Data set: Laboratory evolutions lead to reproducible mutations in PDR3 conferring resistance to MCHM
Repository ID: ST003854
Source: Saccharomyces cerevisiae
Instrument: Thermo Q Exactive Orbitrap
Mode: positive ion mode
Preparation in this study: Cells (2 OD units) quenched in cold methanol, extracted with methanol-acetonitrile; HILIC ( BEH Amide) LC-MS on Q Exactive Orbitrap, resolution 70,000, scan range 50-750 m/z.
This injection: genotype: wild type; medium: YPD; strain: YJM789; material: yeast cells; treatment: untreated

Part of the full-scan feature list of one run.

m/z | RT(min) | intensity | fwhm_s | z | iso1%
61.041 | 0.06 | 1.8e7 | 5 | - | -
102.128 | 0.09 | 2.1e7 | 8 | - | -
245.136 | 0.18 | 1.2e8 | 2 | 1 | 11
421.317 | 0.18 | 4.2e6 | 3 | - | -
393.286 | 0.18 | 3.0e6 | 2 | - | -
338.342 | 0.18 | 2.6e6 | 3 | - | -
240.181 | 0.20 | 2.2e8 | 2 | 1 | 10
284.207 | 0.20 | 7.1e7 | 2 | - | -
64.017 | 0.20 | 5.1e7 | 3 | - | -
268.212 | 0.20 | 4.4e7 | 2 | 1 | 13
289.162 | 0.20 | 3.1e7 | 2 | - | -
61.040 | 0.20 | 2.2e7 | 11 | - | -
223.154 | 0.20 | 1.6e7 | 2 | - | -
432.238 | 0.20 | 6.1e6 | 3 | 1 | 29
460.270 | 0.20 | 4.9e6 | 3 | 1 | 33
261.110 | 0.20 | 4.7e6 | 3 | - | -
254.196 | 0.20 | 2.7e6 | 3 | - | -
305.136 | 0.20 | 2.6e6 | 2 | - | -
437.194 | 0.20 | 2.6e6 | 3 | 1 | 30
102.128 | 0.21 | 1.7e7 | 6 | - | -
138.055 | 0.21 | 9.9e6 | 3 | - | -
231.121 | 0.21 | 7.4e6 | 3 | - | -
211.144 | 0.21 | 5.5e6 | 2 | 1 | 13
180.102 | 0.21 | 5.5e6 | 2 | - | -
195.113 | 0.21 | 2.9e6 | 2 | - | -
83.061 | 0.22 | 5.2e7 | 5 | - | -
74.097 | 0.22 | 1.4e7 | 13 | - | -
60.045 | 0.22 | 1.3e7 | 4 | 1 | 3
100.076 | 0.22 | 7.6e6 | 4 | - | -
243.134 | 0.22 | 4.9e6 | 5 | 1 | 12
86.061 | 0.22 | 3.9e6 | 2 | - | -
111.520 | 0.22 | 3.6e6 | 4 | - | -
175.108 | 0.22 | 3.1e6 | 2 | - | -
132.066 | 0.22 | 2.6e6 | 3 | - | -
144.048 | 0.26 | 3.3e6 | 4 | - | -
124.040 | 0.28 | 3.8e7 | 5 | 1 | 7
155.082 | 0.28 | 1.1e7 | 2 | 1 | 13
64.017 | 0.30 | 5.0e7 | 8 | - | -
105.043 | 0.30 | 3.3e7 | 16 | - | -
144.982 | 0.30 | 1.9e7 | 21 | - | -
79.990 | 0.30 | 1.4e7 | 6 | - | -
146.981 | 0.30 | 7.9e6 | 57 | - | -
220.118 | 0.33 | 5.9e6 | 10 | - | -
130.050 | 0.34 | 4.8e7 | 6 | 1 | 6
171.077 | 0.34 | 7.2e6 | 6 | 1 | 7
129.066 | 0.36 | 3.3e6 | 4 | - | -
124.059 | 0.37 | 3.7e6 | 3 | - | -
61.041 | 0.40 | 2.9e7 | 3 | - | -
207.186 | 0.40 | 3.0e6 | 3 | - | -
83.061 | 0.41 | 3.4e7 | 3 | - | -
193.170 | 0.41 | 1.5e7 | 4 | 1 | 12
61.040 | 0.43 | 3.0e7 | 6 | - | -
79.990 | 0.43 | 1.1e7 | 6 | - | -
159.077 | 0.43 | 3.2e6 | 7 | 1 | 7
227.155 | 0.43 | 2.5e6 | 3 | 1 | 15
83.061 | 0.44 | 4.0e7 | 10 | - | -
179.155 | 0.44 | 8.7e6 | 4 | 1 | 12
165.139 | 0.45 | 6.5e6 | 4 | 1 | 9
102.128 | 0.48 | 2.3e7 | 14 | - | -
130.159 | 0.48 | 4.0e6 | 5 | 1 | 9
151.123 | 0.49 | 1.7e7 | 3 | 1 | 10
171.186 | 0.49 | 1.0e7 | 3 | 1 | 10
212.103 | 0.49 | 2.6e6 | 5 | 1 | 9
243.149 | 0.52 | 8.0e6 | 4 | 1 | 15
163.123 | 0.52 | 3.9e6 | 5 | 1 | 11
137.108 | 0.56 | 3.4e7 | 5 | 1 | 9
149.108 | 0.56 | 5.3e6 | 5 | 1 | 10
151.087 | 0.56 | 3.8e6 | 3 | 1 | 8
229.134 | 0.56 | 2.4e6 | 4 | 1 | 14
86.097 | 0.59 | 2.6e6 | 5 | 1 | 6
64.017 | 0.60 | 4.7e7 | 17 | - | -
105.043 | 0.60 | 2.6e7 | 6 | - | -
123.092 | 0.60 | 2.4e7 | 5 | 1 | 8
135.092 | 0.60 | 1.0e7 | 5 | 1 | 8
74.097 | 0.61 | 1.3e7 | 14 | - | -
232.155 | 0.64 | 6.6e6 | 5 | 1 | 11
74.097 | 0.65 | 1.4e7 | 3 | - | -
118.123 | 0.65 | 5.1e6 | 6 | 1 | 7
316.212 | 0.65 | 4.9e6 | 5 | 1 | 17
109.077 | 0.65 | 3.6e6 | 5 | 1 | 8
94.066 | 0.65 | 3.4e6 | 5 | 1 | 6
167.118 | 0.65 | 2.4e6 | 7 | 1 | 9
144.982 | 0.67 | 1.9e7 | 44 | - | -
218.139 | 0.68 | 2.6e7 | 4 | 1 | 10
209.129 | 0.69 | 3.6e6 | 5 | 1 | 13
95.061 | 0.71 | 3.3e6 | 4 | 1 | 9
104.108 | 0.72 | 8.4e6 | 2 | - | -
60.082 | 0.72 | 2.6e6 | 4 | - | -
102.128 | 0.73 | 1.9e7 | 12 | - | -
64.017 | 0.75 | 5.7e7 | 10 | - | -
83.061 | 0.75 | 4.4e7 | 10 | - | -
61.040 | 0.75 | 2.2e7 | 8 | - | -
88.113 | 0.75 | 1.5e7 | 6 | 1 | 5
79.990 | 0.75 | 1.3e7 | 7 | - | -
122.097 | 0.75 | 4.7e6 | 2 | - | -
104.107 | 0.76 | 8.7e7 | 3 | 1 | 7
105.111 | 0.76 | 3.1e6 | 3 | 1 | 8
204.123 | 0.77 | 4.6e8 | 6 | 1 | 10
137.046 | 0.77 | 6.0e7 | 6 | 1 | 5
226.105 | 0.77 | 5.8e6 | 6 | 1 | 10
407.239 | 0.77 | 4.0e6 | 4 | 1 | 18
159.028 | 0.77 | 3.6e6 | 6 | - | -
85.029 | 0.77 | 2.5e6 | 5 | 1 | 6
74.097 | 0.80 | 2.3e7 | 6 | - | -
160.133 | 0.81 | 1.1e7 | 4 | 1 | 8
79.990 | 0.81 | 8.3e6 | 3 | - | -
160.076 | 0.81 | 3.9e6 | 4 | 1 | 12
122.097 | 0.83 | 1.2e8 | 4 | 1 | 0
105.070 | 0.83 | 1.3e7 | 4 | 1 | 8
123.100 | 0.83 | 1.0e7 | 4 | 1 | 4
146.097 | 0.83 | 4.3e6 | 3 | 1 | 11
146.118 | 0.87 | 8.6e7 | 6 | 1 | 7
83.061 | 0.87 | 3.4e7 | 4 | - | -
99.092 | 0.87 | 4.3e6 | 5 | 1 | 5
74.097 | 0.88 | 2.6e7 | 8 | - | -
102.128 | 0.89 | 1.7e7 | 8 | - | -
101.072 | 0.89 | 6.6e6 | 32 | - | -
133.076 | 0.89 | 2.8e6 | 4 | - | -
144.102 | 0.89 | 2.6e6 | 13 | 1 | 7
169.076 | 0.91 | 6.4e6 | 4 | 1 | 11
83.061 | 0.93 | 4.6e7 | 6 | - | -
105.043 | 0.93 | 2.7e7 | 6 | - | -
61.040 | 0.93 | 2.3e7 | 5 | - | -
79.990 | 0.93 | 8.0e6 | 12 | - | -
183.113 | 0.93 | 5.4e6 | 6 | 1 | 10
153.041 | 0.96 | 1.3e7 | 5 | 1 | 5
110.061 | 0.96 | 4.1e6 | 4 | 1 | 7
105.043 | 0.99 | 2.7e7 | 10 | - | -
74.097 | 0.99 | 2.5e7 | 4 | - | -
128.082 | 1.00 | 3.9e6 | 5 | 1 | 5
140.068 | 1.01 | 3.0e6 | 2 | - | -
58.066 | 1.04 | 2.9e6 | 2 | 1 | 5
83.061 | 1.05 | 8.6e7 | 8 | - | -
61.040 | 1.05 | 2.8e7 | 6 | - | -
60.045 | 1.05 | 7.3e6 | 18 | - | -
291.070 | 1.05 | 3.7e6 | 5 | 1 | 10
118.087 | 1.07 | 6.5e8 | 6 | 1 | 0
235.165 | 1.07 | 5.5e7 | 4 | 1 | 10
119.090 | 1.07 | 3.7e7 | 5 | 1 | 2
137.046 | 1.07 | 2.3e7 | 4 | 1 | 5
140.068 | 1.07 | 2.0e7 | 6 | 1 | 5
269.088 | 1.07 | 1.6e7 | 4 | 1 | 10
257.147 | 1.07 | 9.9e6 | 5 | 1 | 12
111.520 | 1.07 | 8.7e6 | 22 | 1 | 3
131.534 | 1.07 | 7.3e6 | 14 | - | -
111.021 | 1.07 | 6.5e6 | 15 | 1 | 12
58.066 | 1.07 | 5.0e6 | 4 | 1 | 3
156.042 | 1.07 | 4.6e6 | 8 | 1 | 6
132.531 | 1.07 | 2.7e6 | 14 | - | -
59.074 | 1.07 | 2.5e6 | 6 | - | -
112.018 | 1.07 | 2.4e6 | 17 | - | -
229.155 | 1.08 | 1.7e7 | 4 | 1 | 10
298.097 | 1.08 | 3.0e6 | 4 | 1 | 12
64.017 | 1.09 | 5.0e7 | 6 | 1 | 2
81.045 | 1.11 | 3.0e6 | 31 | 1 | 5
64.017 | 1.12 | 5.0e7 | 4 | 1 | 2
202.180 | 1.12 | 4.6e6 | 6 | 1 | 11
162.113 | 1.13 | 2.0e7 | 5 | 1 | 8
138.091 | 1.15 | 2.1e8 | 5 | 1 | 0
121.065 | 1.15 | 1.3e8 | 5 | 1 | 9
139.095 | 1.15 | 1.8e7 | 5 | 1 | 4
112.087 | 1.16 | 3.1e6 | 3 | 1 | 6
263.139 | 1.16 | 2.8e6 | 4 | 1 | 13
215.139 | 1.17 | 5.6e6 | 4 | 1 | 9
130.098 | 1.19 | 4.6e7 | 5 | 1 | 5
102.128 | 1.19 | 2.0e7 | 8 | - | -
247.177 | 1.19 | 9.2e6 | 4 | 1 | 11
245.186 | 1.19 | 6.0e6 | 6 | 1 | 14
83.061 | 1.20 | 1.4e8 | 5 | - | -
274.092 | 1.20 | 4.9e6 | 5 | 1 | 12
74.097 | 1.21 | 3.1e7 | 4 | - | -
61.040 | 1.21 | 3.1e7 | 15 | - | -
60.045 | 1.21 | 6.5e6 | 13 | - | -
74.097 | 1.24 | 4.3e7 | 6 | - | -
102.128 | 1.24 | 2.5e7 | 3 | - | -
83.061 | 1.25 | 1.7e8 | 6 | 1 | 5
61.040 | 1.27 | 2.9e7 | 10 | - | -
231.171 | 1.27 | 6.4e6 | 8 | 1 | 12
114.067 | 1.28 | 8.2e6 | 2 | - | -
169.076 | 1.28 | 3.7e6 | 6 | 1 | 12
74.097 | 1.31 | 4.4e7 | 7 | 1 | 4
130.098 | 1.33 | 3.8e7 | 6 | - | -
136.062 | 1.33 | 7.0e6 | 3 | 1 | 16
227.125 | 1.33 | 4.7e6 | 4 | 1 | 11
136.048 | 1.33 | 3.3e6 | 5 | - | -
229.155 | 1.35 | 1.5e7 | 3 | 1 | 13
268.104 | 1.36 | 3.1e8 | 3 | 1 | 11
138.092 | 1.36 | 1.1e8 | 10 | 1 | 8
121.065 | 1.36 | 7.7e7 | 10 | 1 | 9
136.062 | 1.36 | 2.0e7 | 5 | 1 | 6
245.186 | 1.36 | 8.7e6 | 3 | 1 | 13
269.101 | 1.36 | 5.4e6 | 3 | - | -
140.068 | 1.37 | 4.0e7 | 3 | 1 | 6
156.042 | 1.37 | 1.0e7 | 2 | - | -
110.021 | 1.37 | 7.0e6 | 19 | - | -
263.139 | 1.37 | 4.2e6 | 3 | - | -
58.066 | 1.37 | 2.9e6 | 3 | 1 | 8
83.061 | 1.39 | 1.5e8 | 10 | - | -
118.087 | 1.40 | 1.0e9 | 4 | 1 | 6
235.165 | 1.40 | 1.3e8 | 3 | 1 | 10
140.068 | 1.40 | 4.4e7 | 6 | 1 | 5
257.147 | 1.40 | 4.2e7 | 3 | 1 | 10
247.177 | 1.40 | 3.5e7 | 6 | 1 | 10
58.066 | 1.40 | 7.6e6 | 3 | 1 | 3
273.121 | 1.40 | 5.5e6 | 3 | - | -
119.084 | 1.40 | 3.8e6 | 4 | - | -
231.145 | 1.41 | 2.7e7 | 6 | 1 | 10
284.099 | 1.41 | 2.6e7 | 3 | 1 | 11
231.171 | 1.41 | 2.3e7 | 3 | 1 | 12
86.097 | 1.41 | 1.9e7 | 4 | - | -
215.139 | 1.41 | 7.4e6 | 3 | 1 | 13
499.215 | 1.43 | 3.1e6 | 3 | - | -
265.155 | 1.43 | 2.8e6 | 2 | - | -
130.098 | 1.44 | 4.3e7 | 6 | 1 | 6
262.098 | 1.44 | 5.8e6 | 4 | 1 | 13
144.066 | 1.44 | 3.1e6 | 7 | - | -
166.086 | 1.45 | 1.1e9 | 3 | 1 | 10
114.067 | 1.45 | 1.9e8 | 4 | 1 | 5
120.081 | 1.45 | 1.6e8 | 2 | 1 | 9
138.055 | 1.45 | 8.7e6 | 3 | - | -
103.055 | 1.45 | 4.3e6 | 3 | - | -
167.084 | 1.45 | 4.2e6 | 3 | - | -
162.059 | 1.45 | 3.9e6 | 3 | 1 | 14
149.060 | 1.45 | 3.8e6 | 3 | - | -
351.176 | 1.45 | 3.7e6 | 4 | 1 | 13
190.087 | 1.45 | 3.4e6 | 3 | - | -
131.050 | 1.45 | 3.2e6 | 3 | - | -
118.066 | 1.45 | 2.8e6 | 4 | - | -
132.102 | 1.47 | 2.2e9 | 5 | 1 | 0
133.105 | 1.47 | 1.5e8 | 5 | 1 | 3
86.097 | 1.47 | 1.2e8 | 4 | 1 | 5
227.125 | 1.47 | 6.8e7 | 3 | 1 | 7
217.155 | 1.47 | 1.4e7 | 3 | 1 | 10
136.048 | 1.47 | 9.6e6 | 4 | - | -
257.117 | 1.47 | 6.9e6 | 2 | - | -
207.113 | 1.47 | 3.6e6 | 4 | - | -
162.113 | 1.48 | 7.2e7 | 3 | 1 | 7
173.129 | 1.48 | 1.6e7 | 4 | 1 | 9
64.017 | 1.48 | 1.3e7 | 3 | - | -
152.056 | 1.48 | 8.6e6 | 10 | - | -
190.013 | 1.48 | 3.4e6 | 4 | - | -
205.097 | 1.49 | 1.3e8 | 3 | 1 | 12
229.155 | 1.49 | 6.7e7 | 3 | 1 | 12
188.071 | 1.49 | 3.7e7 | 3 | - | -
302.208 | 1.49 | 3.8e6 | 3 | - | -
61.040 | 1.51 | 2.3e7 | 6 | - | -
79.990 | 1.51 | 2.1e7 | 2 | - | -
203.139 | 1.51 | 1.9e7 | 3 | - | -
64.017 | 1.51 | 1.7e7 | 3 | - | -
152.022 | 1.51 | 1.5e7 | 5 | 1 | 5
263.139 | 1.51 | 3.3e6 | 3 | - | -
150.059 | 1.52 | 1.8e8 | 3 | 1 | 5
83.061 | 1.52 | 1.3e8 | 6 | - | -
133.032 | 1.52 | 1.9e7 | 2 | - | -
72.081 | 1.52 | 1.4e7 | 3 | - | -
70.066 | 1.52 | 1.3e7 | 2 | 1 | 6
230.114 | 1.52 | 7.0e6 | 2 | - | -
213.124 | 1.52 | 3.8e6 | 3 | - | -
176.092 | 1.52 | 2.8e6 | 2 | - | -
104.053 | 1.52 | 2.5e6 | 2 | - | -
116.071 | 1.53 | 3.6e8 | 3 | 1 | 6
158.093 | 1.53 | 1.1e7 | 3 | - | -
146.093 | 1.53 | 7.5e6 | 4 | - | -
225.970 | 1.53 | 5.6e6 | 3 | - | -
191.983 | 1.53 | 5.2e6 | 2 | - | -
118.087 | 1.55 | 6.6e8 | 3 | 1 | 0
79.990 | 1.55 | 1.1e8 | 3 | - | -
72.082 | 1.55 | 7.4e7 | 3 | 1 | 4
119.090 | 1.55 | 3.8e7 | 3 | 1 | 3
122.925 | 1.55 | 2.5e7 | 3 | - | -
193.998 | 1.55 | 1.1e7 | 3 | - | -
162.076 | 1.55 | 9.8e6 | 3 | - | -
132.113 | 1.55 | 5.5e6 | 3 | - | -
74.097 | 1.55 | 4.9e6 | 14 | - | -
159.113 | 1.55 | 4.4e6 | 3 | - | -
221.092 | 1.55 | 4.3e6 | 3 | 1 | 10
187.108 | 1.55 | 3.7e6 | 3 | - | -
130.087 | 1.56 | 1.8e7 | 2 | - | -
215.139 | 1.56 | 7.3e6 | 3 | - | -
111.045 | 1.56 | 2.4e6 | 3 | - | -
150.078 | 1.57 | 6.2e6 | 5 | - | -
274.176 | 1.57 | 5.2e6 | 3 | 1 | 13
60.056 | 1.57 | 3.5e6 | 3 | - | -
79.990 | 1.59 | 1.3e8 | 7 | 1 | 2
189.124 | 1.59 | 8.5e7 | 3 | 1 | 8
122.925 | 1.59 | 3.0e7 | 5 | 1 | 1
290.847 | 1.59 | 1.9e7 | 6 | 1 | 3
206.886 | 1.59 | 1.7e7 | 6 | 1 | 2
265.035 | 1.59 | 1.1e7 | 3 | 1 | 8
223.108 | 1.59 | 7.6e6 | 3 | 1 | 12
348.997 | 1.59 | 4.6e6 | 3 | - | -
102.128 | 1.59 | 4.5e6 | 3 | - | -
374.809 | 1.59 | 4.0e6 | 6 | 1 | 5
458.770 | 1.59 | 3.6e6 | 5 | 1 | 6
143.118 | 1.59 | 2.6e6 | 3 | - | -
257.993 | 1.62 | 1.3e7 | 3 | 1 | 9
132.077 | 1.62 | 4.5e6 | 3 | - | -
341.955 | 1.62 | 2.4e6 | 3 | - | -
182.081 | 1.63 | 9.2e7 | 3 | 1 | 9
165.055 | 1.63 | 7.1e6 | 3 | 1 | 9
136.076 | 1.63 | 6.6e6 | 3 | 1 | 9
270.193 | 1.63 | 3.5e6 | 4 | 1 | 12
104.071 | 1.64 | 1.8e7 | 3 | 1 | 5
233.150 | 1.64 | 5.2e6 | 6 | 1 | 11
129.066 | 1.64 | 2.8e6 | 3 | - | -
175.108 | 1.66 | 8.2e7 | 3 | 1 | 7
251.020 | 1.66 | 6.1e6 | 3 | - | -
102.128 | 1.66 | 5.4e6 | 14 | - | -
242.187 | 1.66 | 5.1e6 | 4 | 1 | 12
272.161 | 1.66 | 4.2e6 | 3 | - | -
539.319 | 1.66 | 3.3e6 | 3 | 1 | 26
261.145 | 1.67 | 9.9e6 | 4 | 1 | 12
260.161 | 1.67 | 7.5e6 | 4 | 1 | 11
173.092 | 1.67 | 5.9e6 | 3 | - | -
129.103 | 1.67 | 4.9e6 | 3 | - | -
110.021 | 1.67 | 3.9e6 | 8 | - | -
90.056 | 1.68 | 4.9e8 | 4 | 1 | 0
132.066 | 1.68 | 2.7e7 | 3 | - | -
145.109 | 1.68 | 1.3e7 | 2 | - | -
219.134 | 1.68 | 1.0e7 | 6 | 1 | 9
114.055 | 1.68 | 2.9e6 | 3 | - | -
304.177 | 1.68 | 2.6e6 | 4 | - | -
253.119 | 1.68 | 2.4e6 | 3 | - | -
91.059 | 1.70 | 2.5e7 | 3 | 1 | 13
131.082 | 1.70 | 1.3e7 | 3 | 1 | 6
213.077 | 1.70 | 6.3e6 | 2 | 1 | 11
217.119 | 1.70 | 3.5e6 | 3 | - | -
64.017 | 1.71 | 2.4e7 | 2 | - | -
256.177 | 1.71 | 1.2e7 | 4 | 1 | 12
247.129 | 1.71 | 7.3e6 | 7 | 1 | 10
187.108 | 1.71 | 7.0e6 | 4 | 1 | 7
304.151 | 1.71 | 5.8e6 | 3 | - | -
62.061 | 1.71 | 4.4e6 | 2 | - | -
525.304 | 1.71 | 3.7e6 | 3 | - | -
235.119 | 1.72 | 1.5e7 | 3 | 1 | 11
246.145 | 1.72 | 6.5e6 | 4 | 1 | 10
343.198 | 1.74 | 6.1e6 | 3 | 1 | 17
257.101 | 1.74 | 5.4e6 | 3 | 1 | 11
269.994 | 1.74 | 2.6e6 | 3 | - | -
254.161 | 1.75 | 9.7e7 | 4 | 1 | 12
90.977 | 1.75 | 1.5e7 | 4 | - | -
226.952 | 1.75 | 1.3e7 | 4 | 1 | 3
158.964 | 1.75 | 6.9e6 | 4 | - | -
65.020 | 1.75 | 4.1e6 | 7 | - | -
132.004 | 1.75 | 4.0e6 | 4 | - | -
217.130 | 1.75 | 3.7e6 | 3 | - | -
294.939 | 1.75 | 3.4e6 | 3 | - | -
105.043 | 1.76 | 7.7e7 | 6 | 1 | 4
161.092 | 1.76 | 6.4e6 | 3 | - | -
239.103 | 1.76 | 5.6e6 | 3 | - | -
317.182 | 1.76 | 3.7e6 | 3 | - | -
309.130 | 1.76 | 3.6e6 | 3 | - | -
318.166 | 1.76 | 3.1e6 | 3 | 1 | 12
162.076 | 1.78 | 7.7e6 | 3 | - | -
233.113 | 1.78 | 6.0e6 | 3 | 1 | 9
205.119 | 1.78 | 5.9e6 | 5 | 1 | 8
232.130 | 1.78 | 4.2e6 | 3 | - | -
228.171 | 1.78 | 4.0e6 | 3 | - | -
260.161 | 1.78 | 3.0e6 | 3 | - | -
64.017 | 1.79 | 1.6e8 | 8 | - | -
115.087 | 1.79 | 6.2e7 | 3 | 1 | 5
226.155 | 1.79 | 3.6e7 | 3 | 1 | 12
74.061 | 1.79 | 1.3e7 | 2 | 1 | 3
173.092 | 1.79 | 1.3e7 | 3 | 1 | 8
189.124 | 1.79 | 1.2e7 | 4 | 1 | 8
164.030 | 1.79 | 8.8e6 | 3 | - | -
211.106 | 1.79 | 5.8e6 | 3 | - | -
70.066 | 1.79 | 2.9e6 | 3 | - | -
120.066 | 1.80 | 2.6e8 | 4 | 1 | 5
76.040 | 1.80 | 1.4e8 | 3 | 1 | 2
102.056 | 1.80 | 2.1e7 | 4 | 1 | 4
192.025 | 1.80 | 1.9e7 | 4 | 1 | 6
84.045 | 1.80 | 1.5e7 | 3 | 1 | 4
117.066 | 1.80 | 6.6e6 | 4 | 1 | 4
361.060 | 1.80 | 4.2e6 | 3 | - | -
148.061 | 1.82 | 1.0e9 | 4 | 1 | 0
130.050 | 1.82 | 1.3e8 | 4 | 1 | 5
149.064 | 1.82 | 6.0e7 | 4 | 1 | 1
171.077 | 1.82 | 9.6e6 | 4 | 1 | 8
203.103 | 1.82 | 4.3e6 | 3 | - | -
400.219 | 1.82 | 3.6e6 | 5 | 1 | 18
436.217 | 1.82 | 2.6e6 | 4 | 1 | 18
147.077 | 1.83 | 2.5e8 | 3 | 1 | 6
61.041 | 1.83 | 2.6e7 | 15 | - | -
276.156 | 1.83 | 7.0e6 | 4 | 1 | 11
60.045 | 1.83 | 4.5e6 | 4 | - | -
129.066 | 1.83 | 3.3e6 | 3 | - | -
101.072 | 1.83 | 3.2e6 | 10 | - | -
175.108 | 1.84 | 6.6e6 | 4 | 1 | 8
191.103 | 1.84 | 6.5e6 | 3 | 1 | 8
614.352 | 1.84 | 2.8e6 | 3 | - | -
134.045 | 1.86 | 2.6e8 | 6 | 1 | 0
255.098 | 1.86 | 3.6e7 | 3 | 1 | 12
290.135 | 1.86 | 2.2e7 | 3 | 1 | 12
123.056 | 1.86 | 1.2e7 | 3 | 1 | 5
135.048 | 1.86 | 1.1e7 | 6 | - | -
330.073 | 1.86 | 7.9e6 | 4 | 1 | 11
116.035 | 1.86 | 4.6e6 | 6 | - | -
74.024 | 1.86 | 3.5e6 | 6 | - | -
199.108 | 1.86 | 3.4e6 | 3 | - | -
